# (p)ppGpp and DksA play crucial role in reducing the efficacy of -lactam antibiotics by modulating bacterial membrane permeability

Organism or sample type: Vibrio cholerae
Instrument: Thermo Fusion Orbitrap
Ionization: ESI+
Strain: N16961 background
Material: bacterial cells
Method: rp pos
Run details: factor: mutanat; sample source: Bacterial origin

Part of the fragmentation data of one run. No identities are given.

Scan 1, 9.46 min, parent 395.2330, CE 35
57.070 98
210.133 37
275.176 75
276.180 35
302.188 107
303.191 85
304.194 55
377.264 780
378.267 999
395.235 895

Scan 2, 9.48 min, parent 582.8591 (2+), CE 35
302.188 24
395.235 999
395.736 318
404.240 60
414.208 39
582.862 64

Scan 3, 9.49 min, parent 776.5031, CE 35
398.243 551
398.273 38
399.246 999
400.249 964
401.251 299

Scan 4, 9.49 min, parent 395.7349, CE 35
57.070 82
58.074 25
295.193 27
302.187 34
303.191 30
304.194 43
377.264 36
378.267 999
379.270 116
395.736 165

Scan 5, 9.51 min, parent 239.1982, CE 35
57.070 187
81.070 131
91.055 95
118.837 92
123.044 122
165.055 187
239.199 999

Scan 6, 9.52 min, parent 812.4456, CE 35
52.062 20
75.037 21
293.833 23
322.084 23
371.855 23
398.243 999
398.722 21
440.401 23
461.424 23

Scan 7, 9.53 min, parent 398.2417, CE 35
398.243 999

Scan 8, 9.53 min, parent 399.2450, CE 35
398.243 223
399.246 999

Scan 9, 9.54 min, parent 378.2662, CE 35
57.070 148
136.932 779
154.942 667
172.953 212
192.958 278
197.985 138
210.969 496
228.979 218
321.211 232
378.267 999

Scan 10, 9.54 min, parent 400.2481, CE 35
92.870 36
193.802 42
400.249 999

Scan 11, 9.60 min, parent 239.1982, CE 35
57.070 107
60.899 78
67.055 104
71.050 88
74.008 86
81.070 98
95.086 135
97.077 80
197.187 84
239.199 999

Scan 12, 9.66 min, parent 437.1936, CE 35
303.122 10
437.195 999

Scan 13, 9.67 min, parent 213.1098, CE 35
54.064 209
57.070 273
81.070 303
83.086 195
84.960 751
213.111 999

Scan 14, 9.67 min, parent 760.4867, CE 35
124.938 107
167.980 269
185.991 86
299.198 47
327.229 105
413.208 187
435.191 88
441.240 67
478.234 121
760.491 999

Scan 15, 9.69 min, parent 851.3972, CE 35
437.195 999

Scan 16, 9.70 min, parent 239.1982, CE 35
63.903 75
69.042 79
76.936 72
98.933 79
107.086 78
109.101 83
132.006 80
229.097 90
239.199 999

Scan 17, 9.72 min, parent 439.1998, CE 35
67.942 25
155.046 21
228.967 20
288.902 22
439.201 999

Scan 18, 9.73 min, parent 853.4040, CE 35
58.029 57
58.899 62
62.025 53
188.137 55
268.850 59
437.195 746
438.199 999
439.201 608
529.311 58

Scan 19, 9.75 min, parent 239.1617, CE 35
69.884 47
93.070 80
134.067 48
239.163 999

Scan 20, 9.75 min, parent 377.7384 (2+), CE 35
136.932 280
154.942 211
192.958 144
210.969 195
321.211 112
447.184 107
457.204 571
458.208 120
475.215 999
476.218 208

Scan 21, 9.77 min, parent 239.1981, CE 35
93.070 107
93.974 92
115.937 99
182.892 91
231.921 93
239.199 999

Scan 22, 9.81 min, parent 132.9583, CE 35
68.983 709
73.065 303
86.993 999
91.024 94
94.117 111
105.004 764
119.020 695

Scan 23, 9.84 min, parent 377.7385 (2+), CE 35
136.932 245
154.942 190
192.958 138
210.969 206
321.211 115
447.183 92
457.205 554
458.208 144
475.215 999
476.219 230

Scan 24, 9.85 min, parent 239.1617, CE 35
57.070 219
83.925 180
86.948 163
93.070 221
109.101 192
119.086 162
121.034 166
221.119 217
239.163 999

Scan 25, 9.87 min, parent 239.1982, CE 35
57.070 184
73.023 113
119.086 123
158.825 112
221.074 102
239.199 999

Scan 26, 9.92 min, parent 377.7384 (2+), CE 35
136.932 309
154.942 185
192.958 130
210.968 226
321.211 134
447.184 102
457.204 539
458.208 119
475.215 999
476.218 207

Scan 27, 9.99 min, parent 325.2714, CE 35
60.902 20
62.891 24
75.055 23
129.077 22
165.128 31
262.780 30
307.228 62
308.296 38
325.273 999

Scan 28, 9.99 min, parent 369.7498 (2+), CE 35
57.070 523
156.976 701
182.007 761
220.023 384
238.034 512
306.280 999
431.206 521
459.238 598
695.454 645
696.455 368

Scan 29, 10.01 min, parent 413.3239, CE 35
70.065 6
115.087 14
413.326 999

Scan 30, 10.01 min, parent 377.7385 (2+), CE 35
136.932 304
154.942 229
172.953 95
192.958 148
210.969 238
321.211 123
457.204 541
458.208 105
475.215 999
476.219 223

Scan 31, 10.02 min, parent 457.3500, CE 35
457.352 999

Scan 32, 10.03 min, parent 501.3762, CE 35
501.378 999

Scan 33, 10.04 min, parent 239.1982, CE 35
57.926 169
81.070 207
89.060 187
104.084 154
137.049 159
203.106 152
239.199 999

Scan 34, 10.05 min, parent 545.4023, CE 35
545.405 999

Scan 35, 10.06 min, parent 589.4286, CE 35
589.431 999

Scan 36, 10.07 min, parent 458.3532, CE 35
122.136 8
132.891 7
162.020 7
235.846 7
297.192 8
458.355 999

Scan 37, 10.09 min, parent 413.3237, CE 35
395.368 5
413.325 999

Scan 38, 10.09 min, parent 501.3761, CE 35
501.378 999

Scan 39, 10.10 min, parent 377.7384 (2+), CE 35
136.932 249
154.942 191
172.953 97
192.958 111
210.969 212
321.211 127
457.204 565
458.207 126
475.215 999
476.219 214

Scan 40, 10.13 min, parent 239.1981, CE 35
59.065 100
59.071 87
74.105 92
80.954 111
91.055 122
119.086 336
207.980 101
239.199 999

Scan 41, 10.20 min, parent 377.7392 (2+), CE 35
136.932 280
154.942 207
192.958 159
210.969 229
321.212 140
447.185 91
457.204 542
458.208 115
475.215 999
476.219 232

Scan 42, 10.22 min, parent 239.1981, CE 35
57.070 102
67.012 90
102.947 91
217.885 91
239.199 999

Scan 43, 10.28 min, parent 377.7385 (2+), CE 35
136.932 224
154.942 168
192.958 119
210.969 229
321.212 102
447.185 87
457.204 559
458.207 118
475.215 999
476.219 199

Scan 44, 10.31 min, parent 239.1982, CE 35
57.070 93
71.050 118
113.905 83
239.199 999

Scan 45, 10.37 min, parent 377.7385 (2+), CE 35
136.932 263
154.942 197
172.953 91
192.958 148
210.969 288
321.211 96
457.204 597
458.208 124
475.215 999
476.219 255

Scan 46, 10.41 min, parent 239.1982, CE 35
99.994 111
222.209 143
239.199 999

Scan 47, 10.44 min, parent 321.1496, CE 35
96.123 542
101.975 490
149.024 999
169.181 473
170.863 456
321.150 662

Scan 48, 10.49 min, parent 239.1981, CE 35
53.980 117
56.921 97
57.070 118
75.988 99
109.102 125
215.251 97
239.199 999

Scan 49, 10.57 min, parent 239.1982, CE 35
57.070 80
67.964 89
73.075 84
88.034 85
105.115 90
109.101 86
116.881 112
199.849 93
239.199 999

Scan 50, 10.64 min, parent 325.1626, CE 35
85.958 853
90.100 888
155.973 826
325.163 999

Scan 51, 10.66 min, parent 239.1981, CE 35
63.929 121
81.070 195
109.101 149
171.950 133
178.068 126
235.220 129
239.199 999

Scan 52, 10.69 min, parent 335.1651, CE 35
63.071 599
73.965 664
95.086 758
96.109 687
189.128 761
253.123 903
273.067 999
335.165 907

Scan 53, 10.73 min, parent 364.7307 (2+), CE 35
136.932 512
154.942 474
172.953 179
192.958 212
210.969 410
431.189 302
449.199 999
450.203 160
685.414 398
686.417 154

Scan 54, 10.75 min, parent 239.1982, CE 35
70.055 120
164.209 124
239.199 999

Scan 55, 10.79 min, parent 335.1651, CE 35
50.953 785
54.989 928
76.088 868
81.001 950
87.866 968
218.008 999
275.110 991
285.123 857
320.861 972
335.166 986

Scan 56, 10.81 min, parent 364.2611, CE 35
136.932 955
142.027 100
143.891 77
154.942 999
172.953 516
192.958 249
210.969 500
228.979 149
293.179 145
295.193 76

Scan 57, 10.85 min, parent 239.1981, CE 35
57.070 137
140.968 121
239.200 999

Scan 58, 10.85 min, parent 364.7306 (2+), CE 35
136.932 676
154.942 485
172.953 266
192.958 219
210.969 380
431.188 293
449.199 999
450.205 201
475.213 179
685.414 431

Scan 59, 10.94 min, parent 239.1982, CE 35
91.888 137
95.086 190
104.110 131
139.965 142
154.981 157
201.793 146
239.199 999

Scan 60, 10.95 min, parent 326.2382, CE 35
54.068 29
71.086 34
183.952 38
326.240 999

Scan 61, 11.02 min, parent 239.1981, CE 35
51.909 154
59.928 127
77.957 148
111.850 154
128.873 127
135.100 122
239.199 999

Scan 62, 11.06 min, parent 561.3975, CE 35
139.160 6
561.400 999

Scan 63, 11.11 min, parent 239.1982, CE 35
56.789 151
64.379 150
66.642 173
70.378 156
73.736 186
86.615 166
88.700 165
98.735 187
126.543 156
239.199 999

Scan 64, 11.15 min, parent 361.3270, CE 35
59.934 54
72.939 49
82.907 48
99.067 47
136.019 51
192.068 45
211.044 59
361.329 999

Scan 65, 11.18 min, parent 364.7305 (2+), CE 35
136.932 653
154.942 472
172.953 214
192.958 236
210.969 414
431.189 291
447.184 237
449.200 999
685.415 395
686.419 209

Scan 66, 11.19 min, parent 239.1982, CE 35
73.072 149
93.105 178
239.199 999

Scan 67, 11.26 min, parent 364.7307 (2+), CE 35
136.932 536
154.942 502
172.953 227
192.958 231
210.969 401
431.189 326
447.184 194
449.199 999
450.203 220
685.414 385

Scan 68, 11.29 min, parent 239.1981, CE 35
50.010 211
62.918 168
106.961 185
156.004 170
166.974 198
239.199 999

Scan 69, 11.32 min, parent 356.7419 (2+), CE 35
81.070 282
83.086 295
95.086 365
136.096 283
156.975 504
173.534 999
182.007 412
194.991 505
431.207 315
669.436 578

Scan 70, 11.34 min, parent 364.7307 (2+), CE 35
136.932 539
154.942 451
172.953 197
192.958 220
210.969 364
431.189 325
449.199 999
450.203 185
685.414 380
686.418 153

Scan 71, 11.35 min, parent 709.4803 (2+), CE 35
95.086 126
290.935 151
449.200 171
529.166 146
549.490 999
550.493 225
570.192 114
572.208 221
709.487 196
869.474 109

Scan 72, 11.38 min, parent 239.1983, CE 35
122.164 156
137.062 191
239.199 999

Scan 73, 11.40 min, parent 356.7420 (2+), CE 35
57.070 186
69.070 245
81.070 157
83.086 217
95.086 209
97.102 191
310.311 177
321.316 220
338.343 999
339.346 361

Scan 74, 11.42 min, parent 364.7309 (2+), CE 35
136.932 622
154.942 462
172.953 211
192.958 225
210.969 402
431.189 339
449.199 999
450.203 204
685.414 370
686.418 159

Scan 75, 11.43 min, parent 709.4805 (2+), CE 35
81.070 125
95.086 105
290.935 152
449.199 187
529.165 130
549.490 999
550.493 236
570.193 116
572.208 189
709.486 166

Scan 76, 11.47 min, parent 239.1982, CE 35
57.070 543
62.033 216
95.086 492
96.871 232
101.993 250
172.170 289
184.233 277
239.199 999

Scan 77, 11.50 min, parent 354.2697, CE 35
51.038 27
82.026 23
98.034 21
101.074 22
110.873 22
112.144 22
171.837 24
180.879 25
295.332 32
354.271 999

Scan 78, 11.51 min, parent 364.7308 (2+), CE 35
136.932 475
154.942 415
172.953 187
192.958 192
210.969 347
431.189 226
449.199 999
450.203 193
685.414 362
686.418 155

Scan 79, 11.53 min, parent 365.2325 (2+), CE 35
136.932 607
154.942 530
172.953 212
192.958 235
210.969 429
431.189 311
447.184 159
449.199 999
450.203 224
685.414 370

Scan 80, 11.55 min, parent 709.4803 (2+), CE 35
95.086 136
290.935 176
449.199 177
529.166 153
549.490 999
550.493 199
570.193 111
572.209 212
709.483 142
869.477 120

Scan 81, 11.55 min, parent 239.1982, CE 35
118.889 145
141.891 130
186.917 139
197.193 146
239.199 999

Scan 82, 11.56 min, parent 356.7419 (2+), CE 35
57.070 560
69.070 451
81.070 401
83.086 347
182.007 500
220.023 436
338.343 999
431.206 393
669.438 456
670.440 507

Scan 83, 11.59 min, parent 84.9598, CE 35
50.524 930
55.583 884
60.404 988
63.775 990
65.149 882
69.186 838
77.194 826
79.693 999
80.377 739

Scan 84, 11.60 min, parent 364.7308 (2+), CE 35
136.932 491
154.942 425
172.953 168
192.958 202
210.969 320
431.189 301
449.199 999
450.203 170
685.415 320
686.418 151

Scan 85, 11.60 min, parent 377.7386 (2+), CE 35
136.932 297
154.942 228
192.958 143
210.969 225
321.212 114
447.184 100
457.204 558
458.208 132
475.215 999
476.219 220

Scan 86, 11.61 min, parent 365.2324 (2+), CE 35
136.932 550
154.942 416
172.953 170
192.958 211
210.969 383
431.189 310
449.199 999
450.203 203
685.415 369
686.418 149

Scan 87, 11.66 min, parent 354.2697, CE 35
353.268 148
354.271 999

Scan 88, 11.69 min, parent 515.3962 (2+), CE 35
71.086 37
112.029 101
131.002 60
223.050 73
231.144 185
295.196 84
313.206 103
350.259 999
350.761 304
387.244 96

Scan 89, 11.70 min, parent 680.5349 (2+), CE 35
112.029 67
223.050 54
231.144 142
295.196 62
313.206 63
350.259 999
350.761 263
387.243 72
515.399 136
515.900 58

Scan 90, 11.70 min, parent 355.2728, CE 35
235.797 5
355.274 999

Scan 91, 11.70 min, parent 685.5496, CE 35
353.268 695
354.271 999
355.274 504

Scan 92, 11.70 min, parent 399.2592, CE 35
115.025 31
131.020 32
133.035 242
143.019 58
161.030 999
313.275 30
315.240 34
333.250 29
381.250 42
399.261 378

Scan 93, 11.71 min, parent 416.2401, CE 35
56.965 152
295.196 315
296.199 506
313.206 655
314.210 999
328.226 103
332.220 122
369.233 71
370.236 227
416.242 298

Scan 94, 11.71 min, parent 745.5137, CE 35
295.196 659
313.206 999
327.222 74
331.217 110
369.233 156
387.243 146
415.239 674
604.541 59
607.464 87
625.474 83

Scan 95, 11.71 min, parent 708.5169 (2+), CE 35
377.740 177
429.173 123
457.205 639
458.208 181
475.215 997
476.219 284
510.252 207
542.879 862
543.381 999
543.884 347

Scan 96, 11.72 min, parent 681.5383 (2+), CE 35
112.029 110
231.144 180
231.646 97
313.206 97
350.259 879
350.761 999
351.262 332
387.244 105
515.900 160
516.402 103

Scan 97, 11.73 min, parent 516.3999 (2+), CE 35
112.029 154
131.002 105
223.050 117
231.144 191
231.646 121
313.206 140
350.259 760
350.761 999
351.262 397
387.244 115

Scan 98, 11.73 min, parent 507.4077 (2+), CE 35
71.086 89
95.086 72
104.040 80
207.072 158
223.155 123
313.275 65
342.270 999
342.772 404
371.266 598
372.268 116

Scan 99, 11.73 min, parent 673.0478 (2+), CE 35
71.086 73
95.086 84
207.072 146
223.155 165
313.275 74
342.270 999
342.772 699
343.272 245
371.266 565
372.268 226

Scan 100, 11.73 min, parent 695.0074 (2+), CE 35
429.173 98
431.189 182
447.184 125
449.199 468
510.252 163
529.871 999
530.373 453
549.490 115
685.415 153
761.467 237
